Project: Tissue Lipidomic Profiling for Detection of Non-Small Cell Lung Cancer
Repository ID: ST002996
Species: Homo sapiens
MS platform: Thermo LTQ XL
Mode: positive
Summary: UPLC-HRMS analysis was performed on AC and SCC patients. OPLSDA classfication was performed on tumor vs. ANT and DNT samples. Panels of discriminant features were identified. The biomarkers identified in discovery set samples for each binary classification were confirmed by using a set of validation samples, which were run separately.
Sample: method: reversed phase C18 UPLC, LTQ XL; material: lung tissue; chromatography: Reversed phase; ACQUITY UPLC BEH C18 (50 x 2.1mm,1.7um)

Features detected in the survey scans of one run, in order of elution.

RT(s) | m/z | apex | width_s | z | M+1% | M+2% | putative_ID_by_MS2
865 | 854.6972 | 1.7e7 | 12 | 1 | 57 | 16 | PC O-42:3, C50H96NO7P [M+H]+
865 | 605.5488 | 7.9e6 | 10 | 1 | 42 | - |
865 | 341.3044 | 7.6e6 | 10 | 1 | 21 | - |
865 | 758.6038 | 4.9e6 | 12 | 1 | 49 | - |
865 | 661.5157 | 4.3e6 | 10 | 1 | 40 | 14 |
865 | 339.2888 | 4.2e6 | 10 | 1 | 23 | - |
867 | 645.5416 | 8.7e6 | 10 | 1 | 43 | 10 |
867 | 666.6020 | 7.5e6 | 12 | 1 | 44 | 11 |
867 | 808.6203 | 3.3e6 | 32 | 1 | 47 | - |
869 | 632.6297 | 4.8e6 | 15 | 1 | 42 | 11 |
870 | 670.6096 | 6.8e6 | 25 | - | - | - |
870 | 606.6175 | 3.9e6 | 10 | 1 | 39 | 11 |
872 | 870.6929 | 6.1e6 | 17 | 1 | 55 | 17 |
872 | 844.6774 | 5.5e6 | 12 | 1 | 57 | 17 |
874 | 841.7135 | 2.4e7 | 13 | 1 | 54 | 18 | SM 44:2;O2, C49H97N2O6P [M+H]+
875 | 815.6981 | 3.4e8 | 12 | 1 | 52 | 15 | SM 42:1;O2, C47H95N2O6P [M+H]+
875 | 648.6276 | 9.0e7 | 15 | 1 | 46 | 11 | Cer 42:2;O2, C42H81NO3 [M+H]+
875 | 630.6171 | 2.8e7 | 15 | 1 | 45 | - | Cer 42:2;O2, C42H81NO3 [M+H-H2O]+
875 | 749.7479 | 6.5e6 | 15 | 1 | 54 | 13 |
875 | 735.7323 | 5.9e6 | 15 | 1 | 51 | 13 |
875 | 896.7076 | 3.0e6 | 12 | 1 | 46 | 16 |
877 | 837.6799 | 1.2e7 | 12 | 1 | 49 | - |
879 | 102.1280 | 3.0e8 | 22 | 1 | 8 | - |
879 | 622.6122 | 8.9e6 | 12 | 1 | 45 | 7 | Cer 40:1;O2, C40H79NO3 [M+H]+
879 | 604.6013 | 3.2e6 | 12 | 1 | 48 | - |
885 | 906.2579 | 8.7e6 | 10 | 1 | 91 | 75 |
885 | 812.6965 | 3.5e6 | 10 | - | - | - |
887 | 874.6520 | 8.8e6 | 13 | 1 | 49 | 14 | PS 42:1, C48H92NO10P [M+H]+
887 | 565.5659 | 7.6e6 | 63 | - | - | - |
887 | 829.7154 | 6.2e6 | 15 | 1 | 41 | - |
889 | 369.3512 | 3.1e6 | 17 | 1 | 28 | - |
892 | 856.7138 | 5.3e6 | 13 | 1 | 55 | 15 |
892 | 666.6859 | 3.6e6 | 61 | 1 | 50 | 11 |
892 | 566.5693 | 3.2e6 | 63 | - | - | - |
894 | 880.7143 | 4.0e6 | 12 | 1 | 58 | - |
894 | 636.6283 | 3.2e6 | 12 | 1 | 43 | - |
897 | 642.6024 | 9.9e6 | 10 | 1 | 41 | 9 | DG 36:0, C39H76O5 [M+NH4]+
897 | 607.5651 | 8.5e6 | 8 | 1 | 42 | 10 |
897 | 647.5575 | 5.8e6 | 10 | 1 | 40 | 9 |
902 | 102.1281 | 3.2e8 | 23 | - | - | - |
902 | 130.1590 | 9.8e6 | 90 | - | - | - | C8H20N+
902 | 634.6489 | 5.7e6 | 12 | 1 | 47 | 12 | C42H84NO2+
907 | 650.6437 | 1.5e7 | 12 | 1 | 45 | 10 | Cer 42:1;O2, C42H83NO3 [M+H]+
907 | 980.2769 | 6.2e6 | 10 | 1 | 98 | 93 |
907 | 632.6330 | 5.3e6 | 10 | 1 | 40 | - | Cer 42:1;O2, C42H83NO3 [M+H-H2O]+
907 | 672.6255 | 4.4e6 | 12 | 1 | 48 | 11 |
917 | 102.1281 | 3.3e8 | 20 | 1 | 8 | - |
926 | 1054.2957 | 5.4e6 | 8 | 1 | 99 | 94 |
927 | 738.6595 | 4.1e6 | 15 | 1 | 49 | - |
929 | 103.1313 | 2.6e7 | 8 | - | - | - |
931 | 764.6750 | 6.0e6 | 17 | 1 | 52 | - |
934 | 790.6906 | 4.0e6 | 25 | 1 | 60 | - | TG 46:3, C49H88O6 [M+NH4]+
936 | 102.1281 | 3.3e8 | 27 | - | - | - |
939 | 880.7162 | 3.8e7 | 10 | 1 | 64 | 21 |
939 | 863.6899 | 7.2e6 | 10 | 1 | 70 | 22 |
939 | 752.6748 | 5.4e6 | 23 | 1 | 52 | - | C46H90NO6+
939 | 885.6715 | 4.2e6 | 10 | 1 | 69 | 23 |
941 | 894.7530 | 1.1e7 | 20 | 1 | 65 | - |
941 | 1128.3141 | 3.8e6 | 8 | 1 | 111 | - |
943 | 130.1590 | 9.9e6 | 65 | - | - | - | C8H20N+
943 | 944.7684 | 4.1e6 | 17 | 1 | 65 | - |
946 | 778.6903 | 1.0e7 | 17 | 1 | 50 | - | TG 45:2, C48H88O6 [M+NH4]+
946 | 868.7374 | 4.4e6 | 18 | 1 | 53 | - |
948 | 740.6749 | 6.8e6 | 13 | 1 | 48 | 14 |
948 | 804.7060 | 6.3e6 | 15 | 1 | 56 | - |
951 | 766.6902 | 2.6e7 | 15 | 1 | 50 | - | TG 44:1, C47H88O6 [M+NH4]+
951 | 599.5023 | 1.3e7 | 25 | 1 | 43 | 9 |
953 | 792.7057 | 3.3e7 | 18 | 1 | 55 | - |
953 | 844.7369 | 1.8e7 | 18 | 1 | 59 | - | TG 50:4, C53H94O6 [M+NH4]+
954 | 688.6014 | 3.5e6 | 10 | 1 | 52 | 15 |
956 | 896.7678 | 5.5e7 | 18 | 1 | 62 | - | TG 54:6, C57H98O6 [M+NH4]+
956 | 818.7213 | 2.2e7 | 18 | 1 | 54 | - |
958 | 870.7525 | 3.9e7 | 15 | 1 | 61 | - | TG 52:5, C55H96O6 [M+NH4]+
958 | 754.6902 | 9.6e6 | 20 | 1 | 52 | 13 |
959 | 920.7681 | 1.7e7 | 12 | 1 | 65 | - |
959 | 946.7834 | 8.7e6 | 13 | 1 | 67 | - |
963 | 780.7058 | 3.1e7 | 15 | 1 | 53 | - | TG 45:1, C48H90O6 [M+NH4]+
963 | 714.6169 | 6.9e6 | 10 | 1 | 53 | - |
964 | 102.1280 | 3.2e8 | 18 | - | - | - |
964 | 806.7213 | 3.6e7 | 13 | 1 | 57 | - | TG 47:2, C50H92O6 [M+NH4]+
966 | 922.7831 | 2.2e7 | 16 | 1 | 63 | - | C59H104NO6+
966 | 832.7370 | 1.5e7 | 15 | 1 | 58 | - |
966 | 858.7527 | 4.7e6 | 18 | 1 | 63 | - |
968 | 768.7058 | 2.0e7 | 15 | 1 | 50 | 13 |
973 | 872.7680 | 1.8e8 | 12 | 1 | 61 | - |
973 | 898.7830 | 9.7e7 | 13 | 1 | 62 | - | TG 54:5, C57H100O6 [M+NH4]+
973 | 846.7524 | 6.4e7 | 15 | 1 | 59 | - | TG 50:3, C53H96O6 [M+NH4]+
973 | 794.7213 | 5.3e7 | 15 | 1 | 54 | - |
973 | 956.8619 | 7.2e6 | 12 | 1 | 69 | - |
973 | 942.8461 | 7.2e6 | 10 | 1 | 69 | - |
973 | 864.7998 | 4.2e6 | 21 | 1 | 59 | - |
973 | 982.8769 | 3.7e6 | 10 | 1 | 64 | - |
973 | 968.8613 | 3.4e6 | 12 | 1 | 61 | - |
973 | 930.8460 | 3.1e6 | 27 | 1 | 59 | - |
973 | 916.8306 | 3.0e6 | 15 | 1 | 69 | - |
974 | 820.7368 | 6.9e7 | 17 | 1 | 57 | - | TG 48:2, C51H94O6 [M+NH4]+
974 | 690.6167 | 1.9e7 | 10 | 1 | 54 | - |
974 | 130.1589 | 9.3e6 | 7 | - | - | - |
974 | 877.7235 | 5.2e6 | 12 | 1 | 53 | - |
974 | 890.8154 | 3.9e6 | 23 | 1 | 65 | - |
